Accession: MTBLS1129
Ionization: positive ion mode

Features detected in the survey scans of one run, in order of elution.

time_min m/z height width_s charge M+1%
2.75 487.726 3.2e3 2 2 57
2.75 432.278 2.3e4 2 1 18
2.75 538.784 1.6e4 2 - -
2.75 437.235 1.6e4 2 1 16
2.75 538.530 1.3e4 2 2 85
2.75 415.252 6.2e3 2 - -
2.75 539.280 4.9e3 2 - -
2.75 431.228 4.8e3 3 - -
2.75 431.025 3.8e3 2 - -
2.75 717.703 3.7e3 3 3 116
2.75 548.283 3.6e3 3 - -
2.76 694.867 5.9e3 2 2 73
2.76 300.199 5.8e3 3 2 37
2.76 278.116 5.4e3 2 - -
2.76 591.298 4.9e3 3 - -
2.76 543.459 3.8e3 3 3 73
2.76 365.862 3.4e3 2 3 52
2.76 566.831 3.4e3 2 2 75
2.76 599.389 1.8e4 3 - -
2.76 263.138 5.7e3 3 - -
2.76 360.237 4.1e3 3 - -
2.76 282.907 3.6e3 22 - -
2.76 543.622 3.2e3 3 - -
2.77 343.129 1.7e4 3 - -
2.77 525.867 1.4e4 2 - -
2.77 525.664 1.0e4 2 - -
2.77 526.066 9.6e3 2 - -
2.77 657.078 8.7e3 2 2 50
2.77 656.829 5.8e3 3 2 129
2.77 596.649 3.7e3 3 3 99
2.77 381.203 3.5e3 2 2 55
2.77 724.012 3.2e3 3 3 109
2.78 793.441 8.1e3 2 1 44
2.78 507.935 6.2e3 2 3 77
2.78 680.360 3.7e3 3 - -
2.78 416.200 1.0e4 2 2 44
2.78 544.626 7.9e3 2 3 84
2.78 356.685 5.7e3 2 2 33
2.78 277.802 4.7e3 3 - -
2.78 456.232 3.9e3 2 2 39
2.79 442.926 2.2e4 2 3 73
2.79 663.884 1.4e4 2 2 71
2.79 248.223 1.1e4 2 - -
2.79 455.572 6.1e3 2 3 66
2.79 126.989 3.6e3 17 - -
2.79 706.393 3.5e3 2 - -
2.79 443.926 3.3e3 3 3 70
2.80 257.975 7.8e3 22 1 22
2.80 501.288 6.1e3 3 2 59
2.80 670.333 4.2e3 2 - -
2.80 447.598 6.8e3 3 3 65
2.80 589.783 3.4e3 2 2 109
2.80 590.033 3.4e3 3 2 45
2.81 250.605 9.1e3 2 2 22
2.81 500.205 3.5e3 2 - -
2.81 472.773 5.7e3 3 2 49
2.82 529.296 5.1e3 2 2 60
2.82 578.306 4.5e3 2 3 98
2.83 476.305 1.9e4 2 1 18
2.83 481.261 1.1e4 2 - -
2.83 424.161 3.7e3 2 2 48
2.84 272.933 8.4e3 24 - -
2.84 747.909 6.2e3 2 2 87
2.84 629.640 4.4e3 2 3 75
2.84 511.593 4.0e3 2 3 72
2.84 498.944 1.1e4 2 3 71
2.85 540.288 3.5e3 2 - -
2.86 538.525 4.9e3 3 - -
2.86 454.245 3.7e3 3 3 76
2.86 538.278 5.0e3 2 2 80
2.87 554.264 1.5e4 2 3 88
2.87 594.614 8.0e3 3 3 87
2.87 578.253 6.3e3 3 3 88
2.87 847.898 6.2e3 2 2 89
2.87 433.942 6.0e3 2 2 52
2.87 434.194 5.4e3 3 - -
2.87 469.751 1.5e4 2 - -
2.87 469.500 1.4e4 2 2 52
2.87 625.666 8.1e3 2 3 111
2.87 594.608 6.3e3 3 3 110
2.87 470.250 3.7e3 2 - -
2.88 785.392 2.6e4 2 2 83
2.88 393.955 2.1e4 2 - -
2.88 536.580 1.5e4 3 3 94
2.88 474.909 1.4e4 2 3 77
2.88 402.938 1.4e4 2 - -
2.88 539.782 9.9e3 4 2 55
2.88 625.660 7.3e3 2 3 123
2.88 565.783 7.1e3 3 1 28
2.88 804.366 6.4e3 2 2 83
2.88 754.042 4.1e3 3 3 112
2.88 558.312 4.0e3 2 3 82
2.88 796.379 3.9e3 2 1 47
2.88 549.227 3.8e3 2 3 96
2.88 525.532 3.8e3 2 - -
2.88 531.253 3.2e3 3 3 118
2.89 524.935 1.3e4 3 - -
2.89 402.687 1.3e4 3 2 46
2.89 360.186 7.2e3 3 3 59
2.89 516.314 5.5e3 2 - -
2.89 531.790 4.4e3 3 2 65
2.89 637.866 4.1e3 2 2 83
2.89 126.989 3.8e3 67 - -
2.90 769.893 4.2e3 2 2 76
2.90 681.380 5.7e3 3 2 81
2.90 513.601 4.6e3 3 3 82
2.90 445.256 4.3e3 3 - -
2.90 407.709 3.7e3 2 - -
2.90 407.457 3.6e3 2 - -
2.90 729.696 3.5e3 3 - -
2.91 520.331 1.4e4 2 - -
2.91 462.744 9.1e3 2 2 54
2.91 525.284 8.0e3 3 - -
2.91 224.072 4.4e3 3 - -
2.91 445.006 3.7e3 2 2 68
2.92 612.507 3.6e3 3 - -
2.92 298.039 3.3e3 2 - -
2.92 612.714 3.1e3 3 - -
2.93 255.945 1.7e4 8 1 16
2.93 583.796 6.3e3 3 2 55
2.93 572.812 5.5e3 2 2 64
2.93 456.207 4.0e3 3 2 37
2.93 437.237 3.1e3 2 2 44
2.93 239.966 8.9e3 25 - -
2.93 583.286 4.0e3 3 - -
2.93 532.619 3.1e3 3 3 92
2.94 389.197 5.7e3 2 3 61
2.94 474.290 3.1e3 2 - -
2.95 412.876 7.9e3 2 3 66
2.95 610.840 5.1e3 2 2 76
2.95 571.331 1.2e4 3 2 63
2.95 448.211 1.0e4 2 3 70
2.95 400.239 7.1e3 3 3 66
2.95 433.968 5.9e3 3 2 51
2.95 434.218 5.7e3 3 - -
2.95 624.536 3.8e3 2 - -
2.96 571.326 1.2e4 3 2 62
2.96 618.816 4.9e3 3 2 64
2.96 624.739 3.6e3 2 - -
2.96 274.965 3.5e3 27 - -
2.96 671.812 3.5e3 2 2 85
2.96 441.759 3.7e3 2 2 27
2.97 441.509 3.7e3 2 - -
2.97 606.843 1.2e4 2 2 67
2.97 564.358 1.0e4 2 - -
2.97 569.312 4.8e3 3 - -
2.98 607.345 6.8e3 3 2 37
2.98 381.845 4.9e3 2 3 54
2.98 705.843 4.7e3 2 2 81
2.99 468.966 1.3e4 3 - -
2.99 468.716 1.2e4 3 2 57
2.99 917.444 1.0e4 2 2 102
2.99 523.933 4.8e3 3 3 98
2.99 578.284 4.1e3 4 3 91
2.99 637.265 3.5e3 2 3 85
2.99 469.468 3.5e3 2 - -
2.99 441.294 3.5e3 2 - -
2.99 619.631 3.3e3 3 3 67
3.00 459.981 2.3e4 2 - -
3.00 624.618 1.0e4 2 3 109
3.00 437.252 1.2e4 3 2 29
3.00 436.752 8.9e3 2 1 40
3.00 183.185 5.3e3 2 - -
3.00 654.863 4.5e3 2 - -
3.00 436.915 4.5e3 2 - -
3.00 375.378 3.3e3 2 - -
3.02 280.098 7.7e3 2 - -
3.02 88.022 6.9e3 2 - -
3.02 556.322 5.9e3 2 2 63
3.02 541.283 5.7e3 3 2 61
3.02 167.549 3.4e3 112 - -
3.03 652.025 5.0e3 3 3 113
3.03 456.673 3.2e3 2 - -
3.03 608.384 7.0e3 2 1 23
3.03 535.557 6.1e3 3 3 77
3.03 179.062 3.2e3 3 - -
3.04 783.854 1.3e4 3 2 91
3.04 553.947 5.6e3 2 3 78
3.04 282.907 3.6e3 15 - -
3.05 527.761 8.7e3 2 2 52
3.05 646.842 4.8e3 2 2 79
3.06 520.266 9.5e3 2 3 83
3.06 780.406 3.7e3 3 - -
3.06 457.006 3.4e3 3 - -
3.06 779.888 3.3e3 3 1 40
3.06 689.361 4.2e3 3 2 46
3.07 551.893 4.4e3 2 - -
3.07 725.045 4.0e3 3 3 140
3.07 551.493 3.9e3 3 - -
3.07 539.789 3.4e3 3 2 75
3.07 689.115 3.3e3 3 2 90
3.08 551.693 5.3e3 3 - -
3.08 558.274 4.6e3 3 3 94
3.08 492.285 4.3e3 2 - -
3.08 817.933 4.3e3 3 2 130
3.08 502.774 4.0e3 2 2 77
3.08 588.866 3.1e3 3 2 79
3.08 481.234 1.6e4 2 3 82
3.08 505.766 5.4e3 3 - -
3.08 721.848 4.8e3 3 2 51
